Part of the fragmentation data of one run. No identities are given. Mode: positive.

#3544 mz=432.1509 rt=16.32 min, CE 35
#	m/e	Intensity
1	270.0598	100
2	252.2170	44
3	234.0384	28
4	415.6712	22
5	422.9350	16
6	423.8372	15
7	414.1546	11
8	394.7451	9
9	240.0588	8
10	336.2735	7
11	350.9055	7
12	416.9084	7
13	396.8866	6
14	418.3009	6
15	408.8985	4

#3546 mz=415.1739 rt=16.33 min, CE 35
#	m/e	Intensity
1	253.0482	100
2	155.1949	9

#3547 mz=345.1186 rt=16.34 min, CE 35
#	m/e	Intensity
1	336.0071	100
2	327.2734	19
3	336.8537	12
4	323.7563	8
5	330.1167	8
6	266.9150	5
7	315.2227	4

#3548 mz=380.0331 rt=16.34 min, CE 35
#	m/e	Intensity
1	311.9560	100

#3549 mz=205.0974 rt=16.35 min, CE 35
#	m/e	Intensity
1	188.0379	100

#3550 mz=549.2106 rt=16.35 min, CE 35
#	m/e	Intensity
1	205.1037	100
2	188.0647	46

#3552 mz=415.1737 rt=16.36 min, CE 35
#	m/e	Intensity
1	253.0593	100
2	155.1604	8

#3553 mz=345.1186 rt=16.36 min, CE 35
#	m/e	Intensity
1	336.3699	100
2	327.2621	29
3	248.8947	26
4	328.0522	20
5	330.0061	16
6	272.8440	13
7	330.7376	11
8	274.1610	9
9	165.0598	9
10	301.0053	8
11	317.9100	7
12	163.1999	6
13	317.1993	6
14	275.1584	5
15	291.1003	5
16	163.9254	5
17	322.8553	5
18	282.1270	4

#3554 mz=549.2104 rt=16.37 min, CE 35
#	m/e	Intensity
1	205.0950	100
2	188.1141	51

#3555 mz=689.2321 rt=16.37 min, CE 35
#	m/e	Intensity
1	671.3474	100
2	672.3611	65
3	670.3270	40
4	618.1942	28
5	604.4141	12
6	614.2777	12
7	527.3043	11
8	632.3388	9
9	653.3519	8
10	615.4552	8
11	645.4166	8
12	661.3067	8
13	542.3045	7
14	673.2110	7
15	561.2749	7
16	631.3210	6
17	543.2181	6
18	601.4352	6

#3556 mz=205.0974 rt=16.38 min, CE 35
#	m/e	Intensity
1	188.0864	100

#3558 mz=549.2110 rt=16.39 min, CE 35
#	m/e	Intensity
1	205.0750	100
2	188.0929	51

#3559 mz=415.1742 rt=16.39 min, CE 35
#	m/e	Intensity
1	253.0743	100
2	155.1383	8

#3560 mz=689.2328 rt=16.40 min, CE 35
#	m/e	Intensity
1	671.3389	100
2	672.2887	89
3	670.3502	34
4	618.2410	20
5	661.3597	17
6	604.3316	13
7	603.3776	12
8	592.2668	11
9	600.9225	11
10	561.1783	11
11	380.2439	8
12	535.2591	7
13	577.2562	7
14	614.2673	7
15	628.2551	6
16	586.3526	6
17	660.3721	6
18	627.2070	6

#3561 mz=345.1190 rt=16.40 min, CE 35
#	m/e	Intensity
1	336.0774	100
2	327.1651	36
3	309.1465	25
4	314.9223	14
5	291.0817	13
6	249.1919	13
7	284.9354	10
8	336.7843	10
9	328.2576	8
10	329.9593	7
11	295.1912	6
12	165.1768	6
13	225.1330	5
14	163.1282	5
15	330.7397	5

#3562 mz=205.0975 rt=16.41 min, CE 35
#	m/e	Intensity
1	188.0971	100

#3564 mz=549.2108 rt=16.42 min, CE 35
#	m/e	Intensity
1	205.0757	100
2	188.0972	49

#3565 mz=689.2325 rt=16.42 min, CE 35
#	m/e	Intensity
1	671.3039	100
2	672.2000	67
3	670.2938	32
4	618.2681	17
5	603.2551	15
6	379.9695	13
7	654.1899	12
8	604.2475	11
9	632.2826	9
10	614.1667	8
11	628.4562	8
12	615.3350	8
13	661.2728	7
14	526.8709	7
15	631.2977	7
16	561.2270	6
17	617.4127	6
18	600.3217	6

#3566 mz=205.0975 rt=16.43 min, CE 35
#	m/e	Intensity
1	188.1052	100

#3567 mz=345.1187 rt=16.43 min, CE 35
#	m/e	Intensity
1	335.9775	100
2	326.9357	52
3	330.2050	35
4	249.0597	21
5	336.8149	16
6	291.1563	16
7	183.1448	12
8	315.0900	10
9	165.1624	9
10	309.2476	9
11	273.1251	7
12	231.2306	7
13	285.0471	6
14	207.2260	5
15	331.2617	5
16	301.2958	4

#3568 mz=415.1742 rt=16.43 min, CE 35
#	m/e	Intensity
1	253.2724	100
2	369.1933	90
3	397.3190	35
4	155.1751	34
5	263.8795	32
6	254.2914	25
7	233.1449	21
8	406.3454	14
9	313.3840	8
10	202.1976	7
11	357.9052	6
12	365.2077	6
13	273.2478	6
14	171.0736	4

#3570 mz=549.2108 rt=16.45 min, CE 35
#	m/e	Intensity
1	205.1044	100
2	188.0424	50

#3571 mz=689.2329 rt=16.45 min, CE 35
#	m/e	Intensity
1	671.3537	100
2	672.2941	60
3	670.3425	42
4	618.2578	17
5	603.3660	12
6	614.4701	11
7	653.4205	9
8	527.3965	9
9	380.1601	9
10	561.2061	8
11	525.2903	8
12	590.4895	8
13	661.5417	7
14	577.3629	7
15	631.3621	6
16	589.4850	6
17	600.3757	6
18	578.3409	6

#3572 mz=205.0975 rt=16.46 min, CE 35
#	m/e	Intensity
1	188.1144	100

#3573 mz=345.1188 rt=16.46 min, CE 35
#	m/e	Intensity
1	336.2463	100
2	327.2489	12
3	182.9078	10
4	249.1880	7
5	314.9473	7
6	326.3152	7
7	285.1557	6
8	231.1061	6
9	330.0227	6
10	275.3331	5
11	308.9415	4

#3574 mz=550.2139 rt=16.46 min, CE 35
#	m/e	Intensity
1	206.0822	100
2	205.1584	90
3	188.1060	71
4	388.0767	60
5	189.0222	35
6	531.8911	33
7	541.0029	15
8	538.0320	12
9	539.5499	10
10	532.6996	10
11	387.3555	8
12	170.1841	7
13	383.1264	6
14	249.1827	5
15	370.3121	5
16	517.6763	5
17	469.4058	5
18	528.0059	4

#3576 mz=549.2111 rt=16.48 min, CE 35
#	m/e	Intensity
1	205.1269	100
2	188.1068	45

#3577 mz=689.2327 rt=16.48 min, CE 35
#	m/e	Intensity
1	672.3813	100
2	671.3122	73
3	618.2468	37
4	380.1010	13
5	527.1728	12
6	561.1522	11
7	590.3065	11
8	661.3396	11
9	614.3032	9
10	578.3659	7
11	670.3445	7
12	573.2115	7
13	525.2501	6
14	615.2143	6
15	616.1351	6
16	604.2147	5
17	654.1888	4
18	653.2502	4

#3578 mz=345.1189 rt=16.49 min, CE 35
#	m/e	Intensity
1	336.3712	100
2	335.7312	51
3	327.1536	16
4	331.0551	11
5	330.0964	10
6	323.7903	6
7	308.1214	6
8	313.3585	6
9	249.2252	5
10	309.1494	4

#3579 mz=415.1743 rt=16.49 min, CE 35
#	m/e	Intensity
1	253.1000	100
2	406.6597	29
3	369.2356	19
4	254.2905	16
5	398.0177	13
6	405.9945	12
7	387.2410	10
8	349.3383	8
9	391.6699	8
10	347.0353	8
11	285.1787	8
12	379.2045	7
13	397.3570	7
14	302.2825	6
15	407.3647	5
16	386.3163	5
17	377.1836	5
18	301.3543	4

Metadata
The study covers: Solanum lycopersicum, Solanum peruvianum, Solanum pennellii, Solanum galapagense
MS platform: LTQ-FT (Thermo Fisher Scientific)
This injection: tissue: fruit; organism: Solanum habrochaites; cultivar: LA1777
Data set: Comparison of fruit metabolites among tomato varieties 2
